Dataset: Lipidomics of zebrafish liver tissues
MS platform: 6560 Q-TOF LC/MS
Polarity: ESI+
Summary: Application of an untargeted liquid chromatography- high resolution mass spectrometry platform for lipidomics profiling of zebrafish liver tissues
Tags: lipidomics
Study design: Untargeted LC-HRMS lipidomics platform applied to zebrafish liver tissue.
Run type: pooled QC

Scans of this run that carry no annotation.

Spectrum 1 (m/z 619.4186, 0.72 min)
```
619.4163 (100)
389.8745 (12)
505.9467 (7)
```

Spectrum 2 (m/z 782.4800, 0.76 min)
```
701.4926 (100)
104.1072 (58)
261.1342 (22)
165.9888 (17)
663.4547 (13)
722.9659 (9)
96.9260 (6)
607.3818 (4)
740.9081 (3)
```

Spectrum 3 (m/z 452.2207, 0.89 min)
```
435.3320 (100)
210.1458 (26)
100.1111 (15)
336.2261 (8)
209.1649 (8)
227.1734 (6)
182.1548 (5)
```

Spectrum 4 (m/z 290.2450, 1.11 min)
```
85.0284 (100)
229.1443 (17)
127.1108 (5)
147.1221 (4)
```

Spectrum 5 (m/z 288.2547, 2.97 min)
```
288.2505 (100)
88.0743 (93)
163.8594 (12)
244.2646 (9)
```

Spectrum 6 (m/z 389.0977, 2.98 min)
```
389.0984 (100)
309.2362 (73)
73.0277 (50)
240.0632 (43)
311.2019 (39)
349.1633 (24)
```

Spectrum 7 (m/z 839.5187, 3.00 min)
```
839.5108 (100)
475.1484 (20)
693.3774 (16)
467.8684 (8)
494.2790 (6)
535.3618 (5)
```

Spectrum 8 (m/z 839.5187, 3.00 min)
```
839.5084 (100)
544.2590 (10)
485.1790 (6)
455.1750 (4)
```

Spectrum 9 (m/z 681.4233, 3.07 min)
```
681.4196 (100)
584.4478 (18)
323.2067 (15)
356.1472 (11)
601.4687 (8)
453.2818 (8)
338.2375 (8)
577.2764 (7)
602.4706 (7)
356.0066 (6)
433.2976 (6)
184.0740 (6)
401.1883 (5)
583.3788 (3)
```

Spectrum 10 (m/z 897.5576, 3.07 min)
```
897.5542 (100)
407.2297 (24)
402.1623 (8)
545.2830 (5)
```

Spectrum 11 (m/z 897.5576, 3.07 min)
```
897.5532 (100)
142.0607 (11)
459.1760 (8)
547.2545 (8)
887.9487 (7)
```

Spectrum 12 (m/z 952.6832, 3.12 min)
```
952.6765 (100)
640.8542 (11)
73.0649 (8)
221.1362 (8)
353.2128 (7)
917.5566 (6)
935.6603 (5)
177.1149 (3)
298.9926 (2)
```

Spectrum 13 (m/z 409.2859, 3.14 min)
```
409.2834 (100)
351.2745 (27)
142.0242 (21)
83.0852 (21)
235.1152 (9)
```

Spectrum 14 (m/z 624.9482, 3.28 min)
```
89.0613 (100)
131.0685 (52)
178.1135 (39)
184.0748 (20)
133.0875 (19)
589.4319 (17)
73.0271 (16)
200.9550 (15)
90.0614 (13)
239.1467 (13)
85.1003 (12)
326.2129 (12)
87.0420 (10)
543.3369 (5)
```

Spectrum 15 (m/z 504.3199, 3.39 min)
```
445.2367 (100)
337.2391 (93)
282.0463 (69)
104.1048 (46)
487.4062 (36)
279.1447 (15)
```

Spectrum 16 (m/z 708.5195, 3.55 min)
```
87.0443 (100)
700.5037 (11)
646.4879 (5)
```

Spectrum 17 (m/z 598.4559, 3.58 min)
```
104.1071 (100)
598.4540 (14)
589.9369 (9)
506.2938 (8)
89.0582 (7)
581.4249 (6)
256.2304 (4)
126.0891 (3)
```

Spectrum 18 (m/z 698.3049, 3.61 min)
```
534.2931 (100)
104.1066 (72)
518.3162 (43)
453.1750 (25)
535.9740 (21)
645.4201 (10)
475.2195 (10)
616.2630 (9)
535.1785 (5)
```

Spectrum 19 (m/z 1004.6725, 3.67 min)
```
518.3198 (100)
104.1068 (30)
551.3813 (17)
492.3054 (16)
1004.6660 (12)
525.3043 (12)
459.2433 (10)
987.7258 (6)
534.2974 (5)
```

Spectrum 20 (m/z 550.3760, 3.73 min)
```
104.1057 (100)
492.3038 (27)
350.2594 (10)
```

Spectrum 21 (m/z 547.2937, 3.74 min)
```
547.2883 (100)
104.1060 (30)
486.2402 (26)
489.2428 (17)
173.1167 (9)
308.2860 (8)
105.1096 (7)
258.1106 (5)
184.0702 (5)
530.3550 (4)
```

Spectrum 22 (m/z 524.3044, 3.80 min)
```
464.2480 (100)
87.0434 (67)
506.3462 (62)
482.2657 (61)
339.2916 (33)
524.2975 (20)
```

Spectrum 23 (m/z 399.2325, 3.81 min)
```
136.9362 (100)
242.1592 (63)
310.3092 (49)
```

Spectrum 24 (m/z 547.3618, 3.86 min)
```
489.2370 (100)
104.1057 (97)
89.0581 (26)
415.0295 (20)
275.9877 (13)
86.0956 (6)
504.2549 (5)
```

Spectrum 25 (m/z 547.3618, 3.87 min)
```
104.1055 (100)
489.2353 (94)
222.9738 (63)
159.1358 (46)
530.3471 (42)
317.2835 (34)
473.3222 (24)
60.0786 (21)
505.2820 (21)
455.3495 (16)
139.9138 (15)
```

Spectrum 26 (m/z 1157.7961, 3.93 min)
```
1157.7883 (100)
518.3160 (35)
500.2479 (10)
```

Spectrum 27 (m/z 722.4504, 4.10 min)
```
373.2090 (100)
207.0932 (19)
285.2709 (12)
663.3589 (10)
89.0602 (9)
376.1034 (8)
406.1595 (8)
405.1520 (7)
184.0710 (6)
539.3754 (4)
373.1193 (3)
```

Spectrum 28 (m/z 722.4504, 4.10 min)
```
373.2123 (100)
409.2644 (26)
277.1756 (20)
367.3053 (20)
584.3100 (12)
662.4064 (9)
```

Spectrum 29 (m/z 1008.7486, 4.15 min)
```
1008.7383 (100)
992.7073 (34)
546.3604 (31)
718.3635 (25)
126.0880 (19)
908.5016 (18)
143.0704 (16)
```

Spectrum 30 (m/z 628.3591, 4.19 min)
```
546.3561 (100)
547.3541 (47)
584.3450 (39)
465.2381 (31)
285.2704 (31)
547.1706 (28)
298.3452 (27)
503.0659 (22)
568.3381 (21)
299.1938 (14)
185.1738 (13)
369.2606 (5)
```

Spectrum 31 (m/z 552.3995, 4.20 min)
```
552.3924 (100)
317.2361 (19)
104.1075 (19)
184.0745 (10)
311.2697 (4)
369.3401 (2)
389.1846 (2)
```

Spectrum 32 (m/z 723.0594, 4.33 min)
```
173.1541 (100)
723.0551 (60)
101.0955 (29)
115.0754 (19)
438.3389 (19)
597.4768 (18)
663.3648 (16)
184.0692 (16)
714.0549 (16)
339.1772 (14)
117.0902 (14)
612.4626 (13)
483.3673 (12)
115.1139 (12)
714.5519 (10)
706.4859 (8)
347.2721 (6)
715.0527 (5)
```

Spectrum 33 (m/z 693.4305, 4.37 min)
```
133.0847 (100)
693.4313 (79)
115.1129 (74)
423.1636 (62)
226.1394 (51)
341.1872 (49)
391.1960 (33)
600.0881 (30)
```

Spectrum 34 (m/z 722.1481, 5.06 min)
```
200.1348 (100)
306.2854 (45)
```

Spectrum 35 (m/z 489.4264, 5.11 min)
```
165.0918 (100)
109.1002 (17)
489.4243 (12)
428.3638 (11)
429.3705 (11)
473.3195 (11)
392.3429 (10)
405.1678 (7)
430.0847 (5)
```

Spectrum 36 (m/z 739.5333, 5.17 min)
```
306.2775 (100)
337.2739 (19)
228.2031 (17)
419.2594 (12)
135.0795 (7)
368.3260 (6)
459.2870 (4)
```

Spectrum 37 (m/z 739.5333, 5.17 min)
```
306.2810 (100)
592.3733 (18)
283.2869 (18)
337.2757 (18)
632.9837 (10)
99.0797 (9)
327.2290 (7)
304.2666 (7)
339.2928 (6)
739.5259 (5)
307.2594 (5)
306.2427 (5)
```

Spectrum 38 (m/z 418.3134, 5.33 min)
```
85.1009 (100)
71.0856 (60)
149.0235 (50)
```

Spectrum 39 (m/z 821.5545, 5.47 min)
```
804.5507 (100)
89.8670 (85)
655.1191 (52)
102.0656 (44)
357.0685 (41)
787.1061 (34)
565.0507 (29)
184.0738 (16)
```

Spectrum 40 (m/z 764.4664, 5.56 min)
```
764.4642 (100)
575.4988 (35)
422.1958 (15)
356.0602 (14)
705.3856 (8)
627.0236 (6)
```
